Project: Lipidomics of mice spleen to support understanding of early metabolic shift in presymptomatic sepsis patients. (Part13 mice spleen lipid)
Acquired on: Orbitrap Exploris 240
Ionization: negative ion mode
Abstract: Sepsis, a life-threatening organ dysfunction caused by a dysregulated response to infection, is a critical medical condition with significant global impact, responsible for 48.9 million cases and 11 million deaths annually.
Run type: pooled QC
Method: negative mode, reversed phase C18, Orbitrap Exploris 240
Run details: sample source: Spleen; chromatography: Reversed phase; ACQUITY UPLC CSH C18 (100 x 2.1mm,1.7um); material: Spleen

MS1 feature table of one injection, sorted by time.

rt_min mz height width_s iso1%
13.41 1090.151 2.0e6 6 59
13.41 953.124 1.8e6 5 -
13.41 954.125 1.8e6 5 95
13.41 802.576 1.3e6 4 56
13.41 1160.055 1.1e6 5 106
13.41 1181.190 1.1e6 9 65
13.41 846.562 9.2e5 4 51
13.41 1152.024 9.2e5 4 42
13.41 1026.275 6.5e5 6 78
13.41 983.115 5.1e5 4 -
13.41 981.116 4.7e5 6 -
13.41 1150.024 4.4e5 5 94
13.41 914.550 4.0e5 3 -
13.41 1118.054 3.9e5 3 -
13.41 1244.074 3.6e5 10 -
13.41 1329.194 3.3e5 10 -
13.41 1163.139 3.0e5 10 -
13.42 743.139 1.7e6 4 69
13.42 1164.052 6.0e5 5 80
13.42 843.659 4.4e5 5 -
13.42 833.189 4.3e5 3 -
13.42 1191.230 2.9e5 8 -
13.43 1019.220 9.8e5 3 88
13.43 1251.288 4.2e5 4 -
13.43 1161.147 3.2e5 8 -
13.43 1129.262 3.1e5 3 -
13.43 1117.056 3.0e5 6 -
13.43 942.205 3.0e5 3 -
13.43 808.586 2.9e5 3 -
13.44 985.229 3.2e5 3 -
13.44 987.229 2.9e5 3 -
13.45 1178.777 4.7e5 3 -
13.45 910.654 4.4e5 3 -
13.47 1024.178 9.9e5 6 -
13.47 242.943 6.8e5 19 -
13.48 1153.187 2.9e6 16 74
13.48 1100.091 2.6e6 5 81
13.48 1151.188 2.3e6 13 104
13.48 807.103 1.4e6 3 -
13.48 1090.059 1.3e6 5 94
